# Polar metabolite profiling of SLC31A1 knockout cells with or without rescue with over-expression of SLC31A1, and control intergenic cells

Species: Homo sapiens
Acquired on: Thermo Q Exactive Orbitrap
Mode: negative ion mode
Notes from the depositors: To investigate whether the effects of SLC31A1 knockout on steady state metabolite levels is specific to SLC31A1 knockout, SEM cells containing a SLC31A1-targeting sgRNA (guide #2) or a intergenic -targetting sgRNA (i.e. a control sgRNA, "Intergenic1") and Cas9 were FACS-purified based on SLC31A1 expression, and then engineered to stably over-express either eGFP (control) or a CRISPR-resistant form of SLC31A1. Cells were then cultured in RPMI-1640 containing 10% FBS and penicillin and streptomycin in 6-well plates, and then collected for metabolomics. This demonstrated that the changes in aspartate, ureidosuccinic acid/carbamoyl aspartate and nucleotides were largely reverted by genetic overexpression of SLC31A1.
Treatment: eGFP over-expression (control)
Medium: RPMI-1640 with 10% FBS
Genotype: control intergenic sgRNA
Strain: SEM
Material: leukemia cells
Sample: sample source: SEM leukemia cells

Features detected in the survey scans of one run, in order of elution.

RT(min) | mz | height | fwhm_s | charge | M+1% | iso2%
7.01 | 468.964 | 9.0e5 | 5 | - | - | -
7.01 | 229.958 | 8.4e5 | 5 | - | - | -
7.01 | 128.030 | 7.8e5 | 6 | - | - | -
7.01 | 122.025 | 7.0e5 | 13 | - | - | -
7.01 | 134.049 | 6.9e5 | 6 | - | - | -
7.01 | 142.014 | 5.9e5 | 8 | - | - | -
7.01 | 129.032 | 5.9e5 | 8 | - | - | -
7.01 | 275.041 | 5.7e5 | 8 | - | - | -
7.01 | 373.017 | 5.7e5 | 6 | - | - | -
7.01 | 537.009 | 5.5e5 | 6 | - | - | -
7.01 | 309.046 | 5.5e5 | 5 | - | - | -
7.01 | 234.062 | 5.4e5 | 4 | - | - | -
7.01 | 155.010 | 5.3e5 | 10 | - | - | -
7.01 | 187.072 | 5.2e5 | 10 | - | - | -
7.01 | 442.969 | 5.1e5 | 5 | - | - | -
7.01 | 525.987 | 5.0e5 | 8 | - | - | -
7.01 | 804.927 | 4.9e5 | 10 | - | - | -
7.01 | 402.946 | 4.7e5 | 6 | - | - | -
7.01 | 259.046 | 4.4e5 | 4 | - | - | -
7.01 | 328.013 | 4.2e5 | 6 | - | - | -
7.01 | 231.051 | 4.0e5 | 8 | - | - | -
7.01 | 291.036 | 3.8e5 | 3 | - | - | -
7.01 | 114.020 | 3.7e5 | 14 | - | - | -
7.01 | 239.060 | 3.4e5 | 5 | - | - | -
7.01 | 266.998 | 3.2e5 | 5 | - | - | -
7.01 | 216.032 | 2.9e5 | 11 | - | - | -
7.01 | 205.035 | 2.9e5 | 16 | - | - | -
7.01 | 651.091 | 2.8e5 | 10 | - | - | -
7.03 | 386.973 | 2.7e6 | 8 | 1 | 15 | 10
7.03 | 368.982 | 9.5e5 | 8 | - | - | -
7.03 | 567.020 | 7.7e5 | 5 | - | - | -
7.03 | 349.059 | 6.9e5 | 4 | - | - | -
7.03 | 559.034 | 5.7e5 | 5 | - | - | -
7.03 | 319.047 | 4.1e5 | 5 | - | - | -
7.04 | 595.976 | 3.7e6 | 8 | 1 | 25 | 16
7.04 | 193.035 | 3.3e6 | 11 | - | - | -
7.04 | 89.024 | 2.9e6 | 10 | - | - | -
7.04 | 87.009 | 2.6e6 | 14 | - | - | -
7.04 | 150.002 | 2.0e6 | 8 | - | - | -
7.04 | 116.035 | 1.7e6 | 8 | - | - | -
7.04 | 197.030 | 1.6e6 | 8 | - | - | -
7.04 | 133.014 | 1.1e6 | 10 | - | - | -
7.04 | 122.007 | 1.1e6 | 10 | - | - | -
7.04 | 119.035 | 9.7e5 | 8 | - | - | -
7.04 | 140.986 | 9.4e5 | 6 | - | - | -
7.04 | 201.040 | 8.7e5 | 8 | - | - | -
7.04 | 139.015 | 8.7e5 | 11 | - | - | -
7.04 | 233.030 | 7.3e5 | 6 | - | - | -
7.04 | 74.025 | 7.2e5 | 10 | - | - | -
7.04 | 364.809 | 6.9e5 | 8 | - | - | -
7.04 | 296.475 | 6.6e5 | 8 | - | - | -
7.04 | 359.002 | 6.4e5 | 6 | - | - | -
7.04 | 123.015 | 6.4e5 | 8 | - | - | -
7.04 | 342.983 | 6.2e5 | 8 | - | - | -
7.04 | 155.046 | 5.7e5 | 11 | - | - | -
7.04 | 115.004 | 5.7e5 | 8 | - | - | -
7.04 | 377.073 | 5.6e5 | 7 | - | - | -
7.04 | 123.020 | 5.3e5 | 10 | - | - | -
7.04 | 153.031 | 5.2e5 | 10 | - | - | -
7.04 | 365.035 | 4.5e5 | 4 | - | - | -
7.04 | 348.074 | 4.0e5 | 7 | - | - | -
7.04 | 125.036 | 4.0e5 | 8 | - | - | -
7.04 | 229.035 | 3.9e5 | 4 | - | - | -
7.04 | 467.969 | 3.7e5 | 5 | - | - | -
7.04 | 154.996 | 3.7e5 | 8 | - | - | -
7.04 | 324.018 | 3.6e5 | 5 | - | - | -
7.04 | 297.009 | 3.5e5 | 6 | - | - | -
7.04 | 395.063 | 3.5e5 | 5 | - | - | -
7.04 | 152.035 | 3.3e5 | 18 | - | - | -
7.04 | 503.999 | 3.3e5 | 3 | - | - | -
7.04 | 189.040 | 3.1e5 | 6 | - | - | -
7.04 | 177.040 | 3.0e5 | 11 | - | - | -
7.04 | 240.013 | 2.9e5 | 5 | - | - | -
7.04 | 97.041 | 2.8e5 | 11 | - | - | -
7.04 | 255.996 | 2.7e5 | 5 | - | - | -
7.04 | 138.002 | 2.7e5 | 14 | - | - | -
7.06 | 292.011 | 1.1e6 | 8 | - | - | -
7.06 | 536.959 | 4.0e5 | 6 | - | - | -
7.06 | 246.042 | 3.6e5 | 10 | - | - | -
7.07 | 94.981 | 3.6e6 | 5 | - | - | -
7.07 | 241.020 | 2.6e6 | 6 | 1 | 14 | 14
7.07 | 139.999 | 2.3e6 | 10 | - | - | -
7.07 | 167.004 | 1.6e6 | 10 | - | - | -
7.07 | 162.041 | 1.0e6 | 8 | - | - | -
7.07 | 381.970 | 9.3e5 | 6 | - | - | -
7.07 | 215.020 | 7.6e5 | 8 | - | - | -
7.07 | 217.035 | 7.5e5 | 10 | - | - | -
7.07 | 337.059 | 6.2e5 | 6 | - | - | -
7.07 | 235.046 | 5.2e5 | 8 | - | - | -
7.07 | 111.020 | 4.7e5 | 16 | - | - | -
7.07 | 187.025 | 4.4e5 | 8 | - | - | -
7.07 | 207.051 | 4.1e5 | 11 | - | - | -
7.07 | 365.054 | 3.8e5 | 2 | - | - | -
7.07 | 335.062 | 3.5e5 | 5 | - | - | -
7.07 | 263.041 | 3.4e5 | 8 | - | - | -
7.07 | 277.057 | 3.3e5 | 8 | - | - | -
7.07 | 630.982 | 3.2e5 | 5 | 1 | 59 | -
7.07 | 295.987 | 2.6e5 | 11 | - | - | -
7.09 | 520.964 | 4.3e5 | 5 | - | - | -
7.09 | 527.008 | 1.8e6 | 5 | 1 | 20 | -
7.09 | 247.027 | 9.4e5 | 8 | - | - | -
7.09 | 534.994 | 7.2e5 | 5 | 1 | 23 | -
7.09 | 274.481 | 5.1e5 | 5 | 2 | 42 | -
7.09 | 203.037 | 3.5e5 | 6 | - | - | -
7.09 | 252.486 | 2.9e5 | 4 | - | - | -
7.09 | 144.030 | 2.7e5 | 10 | - | - | -
7.09 | 132.030 | 2.6e5 | 10 | - | - | -
7.09 | 231.032 | 2.6e5 | 8 | - | - | -
7.12 | 277.037 | 2.2e6 | 9 | 1 | 9 | -
7.12 | 251.997 | 6.3e5 | 10 | - | - | -
7.12 | 173.026 | 4.1e5 | 8 | - | - | -
7.12 | 171.066 | 3.6e5 | 6 | - | - | -
7.12 | 156.030 | 3.5e5 | 11 | - | - | -
7.12 | 287.923 | 3.4e5 | 13 | - | - | -
7.12 | 157.123 | 3.0e5 | 10 | - | - | -
7.12 | 113.036 | 2.9e5 | 6 | - | - | -
7.12 | 157.025 | 2.9e5 | 6 | - | - | -
7.12 | 154.947 | 2.8e5 | 8 | - | - | -
7.14 | 333.028 | 5.4e5 | 11 | 1 | 8 | -
7.14 | 553.987 | 3.0e5 | 7 | - | - | -
7.15 | 105.019 | 3.0e6 | 30 | - | - | -
7.15 | 72.993 | 1.6e6 | 30 | - | - | -
7.15 | 554.984 | 1.6e6 | 6 | 1 | 26 | -
7.15 | 80.965 | 1.4e6 | 6 | - | - | -
7.15 | 259.027 | 1.4e6 | 14 | - | - | -
7.15 | 276.041 | 5.1e5 | 8 | - | - | -
7.15 | 304.048 | 4.9e5 | 16 | - | - | -
7.15 | 391.994 | 4.1e5 | 14 | - | - | -
7.15 | 178.982 | 4.0e5 | 6 | - | - | -
7.15 | 168.012 | 2.9e5 | 10 | - | - | -
7.15 | 151.981 | 2.7e5 | 8 | - | - | -
7.17 | 244.014 | 3.4e6 | 7 | - | - | -
7.17 | 71.014 | 3.3e6 | 10 | 1 | 4 | -
7.17 | 363.038 | 2.3e6 | 11 | 1 | 12 | 4
7.17 | 426.999 | 7.1e5 | 9 | 1 | 17 | -
7.17 | 174.041 | 7.1e5 | 22 | - | - | -
7.17 | 117.075 | 5.8e5 | 11 | - | - | -
7.17 | 115.004 | 4.3e5 | 8 | - | - | -
7.17 | 258.030 | 3.9e5 | 10 | - | - | -
7.17 | 659.959 | 3.1e5 | 13 | - | - | -
7.17 | 221.007 | 3.0e5 | 4 | - | - | -
7.19 | 525.010 | 3.1e5 | 5 | - | - | -
7.20 | 192.051 | 1.3e6 | 13 | - | - | -
7.20 | 660.956 | 8.9e5 | 12 | 1 | 29 | 16
7.20 | 345.008 | 7.0e5 | 6 | - | - | -
7.20 | 362.042 | 5.3e5 | 8 | - | - | -
7.20 | 270.006 | 5.1e5 | 10 | - | - | -
7.20 | 321.019 | 4.8e5 | 10 | - | - | -
7.20 | 442.959 | 4.8e5 | 8 | 1 | 21 | -
7.20 | 362.054 | 4.2e5 | 8 | - | - | -
7.20 | 317.032 | 2.8e5 | 16 | - | - | -
7.23 | 389.820 | 1.3e6 | 11 | 1 | 7 | -
7.23 | 151.026 | 1.0e6 | 11 | - | - | -
7.23 | 291.017 | 4.8e5 | 10 | - | - | -
7.23 | 342.960 | 4.6e5 | 12 | - | - | -
7.23 | 438.949 | 3.5e5 | 5 | - | - | -
7.23 | 187.005 | 3.1e5 | 8 | - | - | -
7.23 | 329.031 | 2.8e5 | 5 | - | - | -
7.23 | 388.824 | 2.7e5 | 6 | - | - | -
7.23 | 300.017 | 2.7e5 | 12 | - | - | -
7.23 | 332.031 | 2.6e5 | 8 | - | - | -
7.25 | 304.036 | 1.1e6 | 11 | - | - | -
7.25 | 217.836 | 4.9e5 | 11 | - | - | -
7.25 | 330.027 | 4.5e5 | 11 | - | - | -
7.25 | 316.739 | 3.9e5 | 10 | - | - | -
7.25 | 327.959 | 3.3e5 | 11 | - | - | -
7.25 | 273.006 | 2.9e5 | 10 | - | - | -
7.25 | 359.974 | 2.7e5 | 16 | - | - | -
7.27 | 387.821 | 2.5e6 | 10 | - | - | -
7.27 | 360.971 | 8.6e5 | 13 | 1 | 14 | -
7.27 | 361.023 | 5.4e5 | 7 | - | - | -
7.28 | 80.965 | 1.6e6 | 8 | - | - | -
7.28 | 215.838 | 1.0e6 | 11 | - | - | -
7.28 | 333.058 | 4.5e5 | 8 | - | - | -
7.28 | 216.992 | 3.7e5 | 13 | - | - | -
7.28 | 283.264 | 3.3e5 | 35 | - | - | -
7.30 | 522.877 | 5.3e5 | 10 | - | - | -
7.31 | 273.976 | 3.8e6 | 3 | - | - | -
7.31 | 110.991 | 3.2e6 | 6 | - | - | -
7.31 | 812.920 | 3.1e6 | 6 | - | - | -
7.31 | 416.947 | 2.7e6 | 3 | 1 | 20 | 10
7.31 | 277.996 | 2.4e6 | 3 | - | - | -
7.31 | 261.980 | 2.3e6 | 3 | - | - | -
7.31 | 228.012 | 2.0e6 | 4 | - | - | -
7.31 | 321.985 | 1.9e6 | 3 | - | - | -
7.31 | 398.956 | 1.8e6 | 3 | - | - | -
7.31 | 395.175 | 1.7e6 | 5 | - | - | -
7.31 | 269.039 | 1.4e6 | 3 | - | - | -
7.31 | 107.991 | 1.4e6 | 6 | - | - | -
7.31 | 151.981 | 1.2e6 | 6 | - | - | -
7.31 | 124.994 | 1.2e6 | 6 | - | - | -
7.31 | 301.011 | 1.2e6 | 5 | - | - | -
7.31 | 153.990 | 1.0e6 | 6 | - | - | -
7.31 | 185.969 | 9.2e5 | 6 | - | - | -
7.31 | 171.987 | 9.0e5 | 6 | - | - | -
7.31 | 245.016 | 7.5e5 | 5 | - | - | -
7.31 | 135.986 | 6.7e5 | 6 | - | - | -
7.31 | 372.958 | 6.3e5 | 4 | - | - | -
7.31 | 343.966 | 5.2e5 | 3 | - | - | -
7.31 | 278.984 | 4.6e5 | 5 | - | - | -
7.31 | 432.920 | 3.3e5 | 6 | - | - | -
7.31 | 230.981 | 3.1e5 | 3 | - | - | -
7.31 | 136.994 | 3.0e5 | 13 | - | - | -
7.33 | 586.993 | 3.6e5 | 8 | - | - | -
7.33 | 191.020 | 2.0e6 | 14 | - | - | -
7.33 | 204.051 | 1.1e6 | 11 | - | - | -
7.33 | 187.097 | 6.5e5 | 14 | - | - | -
7.33 | 234.034 | 3.4e5 | 10 | - | - | -
7.33 | 337.059 | 2.8e5 | 13 | - | - | -
7.33 | 341.044 | 2.7e5 | 7 | - | - | -
7.36 | 133.014 | 1.9e6 | 11 | - | - | -
7.36 | 245.039 | 1.6e6 | 25 | 1 | 21 | 7
7.36 | 129.019 | 1.6e6 | 14 | - | - | -
7.36 | 294.993 | 7.1e5 | 7 | - | - | -
7.36 | 109.041 | 4.7e5 | 21 | - | - | -
7.36 | 372.971 | 4.3e5 | 9 | - | - | -
7.36 | 185.987 | 4.1e5 | 13 | - | - | -
7.36 | 104.007 | 3.4e5 | 32 | - | - | -
7.36 | 162.041 | 2.8e5 | 8 | - | - | -
7.36 | 198.986 | 2.8e5 | 13 | - | - | -
7.36 | 96.985 | 2.7e5 | 13 | - | - | -
7.38 | 233.030 | 2.5e6 | 10 | - | - | -
7.39 | 152.996 | 3.2e6 | 11 | - | - | -
7.39 | 80.965 | 2.0e6 | 56 | - | - | -
7.39 | 548.969 | 1.4e6 | 9 | 1 | 22 | -
7.39 | 298.003 | 1.2e6 | 14 | 1 | 15 | 7
7.39 | 122.025 | 7.6e5 | 94 | - | - | -
7.39 | 183.013 | 5.5e5 | 94 | - | - | -
7.39 | 127.051 | 4.8e5 | 13 | - | - | -
7.39 | 505.067 | 3.5e5 | 9 | 1 | 23 | -
7.41 | 120.070 | 2.8e6 | 17 | - | - | -
7.41 | 148.994 | 7.9e5 | 6 | - | - | -
7.41 | 231.051 | 4.3e5 | 20 | - | - | -
7.41 | 154.996 | 3.7e5 | 8 | - | - | -
7.41 | 197.979 | 3.3e5 | 6 | - | - | -
7.41 | 355.001 | 2.9e5 | 11 | - | - | -
7.41 | 157.123 | 2.8e5 | 11 | - | - | -
7.43 | 244.027 | 4.0e5 | 32 | - | - | -
7.44 | 166.054 | 1.1e6 | 86 | - | - | -
7.44 | 379.123 | 5.0e5 | 11 | - | - | -
7.44 | 153.030 | 3.9e5 | 19 | - | - | -
7.44 | 363.977 | 3.6e5 | 8 | - | - | -
7.44 | 197.977 | 3.6e5 | 13 | - | - | -
7.44 | 294.179 | 3.0e5 | 87 | - | - | -
7.47 | 96.977 | 9.4e5 | 22 | - | - | -
7.47 | 459.906 | 7.8e5 | 60 | - | - | -
7.47 | 101.024 | 4.2e5 | 49 | - | - | -
7.49 | 273.976 | 2.7e6 | 6 | - | - | -
7.49 | 110.991 | 2.4e6 | 6 | - | - | -
7.49 | 87.885 | 2.2e6 | 6 | - | - | -
7.49 | 812.921 | 2.0e6 | 6 | - | - | -
7.49 | 261.980 | 1.9e6 | 6 | - | - | -
7.49 | 321.985 | 1.6e6 | 6 | - | - | -
7.49 | 196.979 | 1.6e6 | 6 | - | - | -
7.49 | 87.883 | 1.4e6 | 6 | - | - | -
7.49 | 398.955 | 1.3e6 | 3 | - | - | -
7.49 | 394.757 | 1.3e6 | 10 | - | - | -
7.49 | 170.995 | 1.2e6 | 6 | - | - | -
7.49 | 331.011 | 1.1e6 | 4 | - | - | -
7.49 | 228.012 | 8.8e5 | 3 | - | - | -
7.49 | 227.005 | 7.6e5 | 6 | - | - | -
7.49 | 200.017 | 7.2e5 | 5 | - | - | -
7.49 | 345.001 | 7.0e5 | 6 | - | - | -
7.49 | 494.890 | 6.1e5 | 6 | - | - | -
7.49 | 363.997 | 5.8e5 | 6 | - | - | -
7.49 | 274.000 | 5.4e5 | 6 | - | - | -
7.49 | 172.024 | 4.8e5 | 11 | - | - | -
7.49 | 495.976 | 4.7e5 | 11 | - | - | -
7.49 | 151.994 | 4.4e5 | 41 | - | - | -
7.49 | 287.923 | 4.0e5 | 23 | - | - | -
7.49 | 297.883 | 3.9e5 | 50 | - | - | -
7.49 | 87.995 | 3.8e5 | 6 | - | - | -
7.49 | 230.981 | 3.5e5 | 6 | - | - | -
7.49 | 379.007 | 3.5e5 | 6 | - | - | -
7.49 | 245.015 | 3.5e5 | 7 | - | - | -
7.49 | 156.001 | 3.2e5 | 11 | - | - | -
7.49 | 123.056 | 2.8e5 | 6 | - | - | -
7.49 | 106.041 | 2.7e5 | 25 | - | - | -
7.51 | 472.943 | 3.7e5 | 8 | - | - | -
7.52 | 95.980 | 1.5e6 | 33 | - | - | -
7.52 | 277.943 | 7.7e5 | 22 | - | - | -
7.52 | 305.051 | 4.7e5 | 14 | - | - | -
7.52 | 299.966 | 4.0e5 | 6 | - | - | -
7.52 | 157.123 | 2.8e5 | 18 | - | - | -
7.54 | 276.987 | 3.3e6 | 6 | - | - | -
7.54 | 303.975 | 2.6e6 | 5 | - | - | -
7.54 | 416.947 | 2.6e6 | 5 | 1 | 17 | 7
7.54 | 275.979 | 2.6e6 | 6 | - | - | -
7.54 | 277.996 | 1.2e6 | 6 | - | - | -
7.54 | 398.967 | 9.9e5 | 5 | - | - | -
7.54 | 395.941 | 7.5e5 | 5 | - | - | -
7.54 | 301.011 | 7.4e5 | 5 | - | - | -
7.54 | 394.916 | 6.1e5 | 5 | - | - | -
7.54 | 372.958 | 4.8e5 | 5 | - | - | -
7.54 | 395.168 | 4.7e5 | 10 | - | - | -
7.54 | 343.967 | 4.7e5 | 6 | - | - | -
7.54 | 269.039 | 4.1e5 | 6 | - | - | -
7.54 | 432.920 | 3.6e5 | 6 | - | - | -
7.54 | 278.983 | 3.0e5 | 5 | - | - | -
7.54 | 422.996 | 2.8e5 | 4 | - | - | -
7.54 | 151.061 | 1.7e6 | 16 | - | - | -
7.54 | 331.011 | 1.4e6 | 3 | - | - | -
7.54 | 394.923 | 7.2e5 | 7 | - | - | -
7.54 | 148.994 | 7.0e5 | 14 | - | - | -
7.54 | 215.020 | 5.0e5 | 46 | - | - | -
7.54 | 181.025 | 3.1e5 | 14 | - | - | -
7.56 | 625.950 | 3.8e6 | 22 | 1 | 32 | 15
7.57 | 275.041 | 1.9e6 | 9 | - | - | -
7.57 | 198.954 | 4.0e5 | 8 | - | - | -
7.57 | 80.012 | 3.7e5 | 83 | - | - | -
7.57 | 263.999 | 3.2e5 | 6 | - | - | -
7.57 | 198.986 | 2.8e5 | 8 | - | - | -
7.60 | 426.955 | 7.9e5 | 22 | - | - | -
7.60 | 331.012 | 6.1e5 | 4 | - | - | -
7.60 | 460.960 | 3.9e5 | 31 | - | - | -
7.62 | 265.074 | 1.2e6 | 8 | 1 | 15 | -
7.62 | 264.077 | 4.0e5 | 6 | - | - | -
7.62 | 231.032 | 2.8e5 | 22 | - | - | -
7.62 | 277.037 | 2.1e6 | 11 | - | - | -
7.62 | 203.037 | 1.5e6 | 22 | - | - | -
7.62 | 163.025 | 1.4e6 | 18 | - | - | -
7.62 | 235.026 | 1.2e6 | 20 | - | - | -
7.62 | 248.046 | 1.1e6 | 10 | 1 | 8 | 32
7.62 | 221.047 | 9.9e5 | 6 | 1 | 14 | -
7.62 | 555.998 | 4.3e5 | 13 | - | - | -
7.62 | 531.969 | 3.5e5 | 10 | 1 | 39 | 40
7.62 | 230.048 | 3.3e5 | 9 | - | - | -
7.62 | 202.040 | 3.2e5 | 14 | - | - | -
7.62 | 105.013 | 3.0e5 | 14 | - | - | -
7.62 | 235.046 | 2.9e5 | 10 | - | - | -
7.65 | 233.047 | 6.1e5 | 14 | - | - | -
7.65 | 134.047 | 4.4e5 | 53 | - | - | -
7.65 | 163.113 | 3.6e5 | 27 | - | - | -
7.65 | 234.030 | 2.8e5 | 8 | - | - | -
7.68 | 105.015 | 1.2e6 | 5 | - | - | -
7.68 | 217.016 | 1.0e6 | 21 | - | - | -
7.68 | 189.021 | 9.4e5 | 22 | - | - | -
7.68 | 273.041 | 6.7e5 | 16 | - | - | -
7.68 | 276.041 | 4.6e5 | 10 | - | - | -
7.68 | 216.020 | 2.9e5 | 11 | - | - | -
7.68 | 230.990 | 2.9e5 | 4 | - | - | -
7.70 | 138.020 | 3.6e6 | 24 | - | - | -
7.70 | 207.997 | 1.0e6 | 22 | - | - | -
7.70 | 173.026 | 6.1e5 | 16 | - | - | -
7.70 | 104.990 | 4.8e5 | 16 | - | - | -
7.70 | 189.090 | 4.1e5 | 14 | - | - | -
7.70 | 101.005 | 3.9e5 | 6 | - | - | -
7.70 | 119.035 | 3.5e5 | 22 | - | - | -
7.70 | 278.998 | 3.4e5 | 17 | - | - | -
7.70 | 187.072 | 3.2e5 | 18 | - | - | -
7.70 | 105.026 | 3.2e5 | 8 | - | - | -
7.70 | 130.019 | 3.2e5 | 19 | - | - | -
7.70 | 136.994 | 2.8e5 | 51 | - | - | -
7.70 | 213.020 | 2.6e5 | 13 | - | - | -
7.73 | 274.038 | 2.5e6 | 18 | - | - | -
7.73 | 107.024 | 2.0e6 | 13 | - | - | -
7.73 | 105.023 | 1.6e6 | 10 | - | - | -
7.73 | 297.009 | 1.5e6 | 18 | 1 | 9 | 7
7.73 | 131.016 | 1.2e6 | 19 | - | - | -
7.73 | 219.046 | 7.3e5 | 6 | - | - | -
7.73 | 105.049 | 5.2e5 | 6 | - | - | -
7.73 | 138.002 | 4.2e5 | 43 | - | - | -
7.73 | 219.117 | 3.8e5 | 13 | - | - | -
7.73 | 341.018 | 3.4e5 | 8 | - | - | -
7.73 | 145.012 | 3.0e5 | 16 | - | - | -
7.75 | 223.046 | 3.7e5 | 8 | - | - | -
7.76 | 219.023 | 1.7e6 | 8 | - | - | -
7.76 | 219.013 | 3.5e5 | 11 | - | - | -
7.78 | 285.974 | 4.5e5 | 21 | - | - | -
7.78 | 304.981 | 1.4e6 | 22 | - | - | -
7.78 | 330.980 | 8.2e5 | 16 | 1 | 13 | -
7.78 | 337.059 | 6.3e5 | 18 | 1 | 5 | -
7.78 | 320.043 | 5.1e5 | 13 | 1 | 25 | -
7.78 | 165.040 | 3.8e5 | 19 | - | - | -
7.78 | 306.052 | 3.2e5 | 12 | - | - | -
7.78 | 296.013 | 3.2e5 | 16 | - | - | -
7.78 | 303.985 | 2.9e5 | 23 | - | - | -
7.81 | 307.048 | 1.0e6 | 21 | 1 | 10 | -
7.81 | 214.016 | 8.7e5 | 18 | - | - | -
7.81 | 148.994 | 6.6e5 | 6 | - | - | -
7.81 | 153.990 | 2.8e5 | 10 | - | - | -
7.81 | 261.996 | 2.7e5 | 12 | - | - | -
7.84 | 138.986 | 3.1e6 | 6 | - | - | -
7.84 | 106.996 | 3.1e6 | 30 | 1 | 8 | -
7.84 | 394.992 | 2.5e6 | 10 | - | - | -
7.84 | 229.986 | 2.5e6 | 5 | - | - | -
7.84 | 394.944 | 2.3e6 | 13 | - | - | -
7.84 | 276.987 | 1.8e6 | 3 | - | - | -
7.84 | 793.938 | 1.3e6 | 19 | 1 | 35 | -
7.84 | 394.931 | 1.0e6 | 11 | - | - | -
7.84 | 812.920 | 8.9e5 | 6 | - | - | -
7.84 | 105.024 | 6.4e5 | 13 | - | - | -
7.84 | 275.979 | 6.4e5 | 4 | - | - | -
7.84 | 87.885 | 5.8e5 | 18 | - | - | -
7.84 | 273.976 | 5.5e5 | 4 | - | - | -
7.84 | 321.985 | 5.0e5 | 6 | - | - | -
7.84 | 153.991 | 4.9e5 | 18 | - | - | -
7.84 | 170.995 | 4.8e5 | 6 | - | - | -
7.84 | 394.923 | 4.7e5 | 5 | - | - | -
7.84 | 87.883 | 4.5e5 | 19 | - | - | -
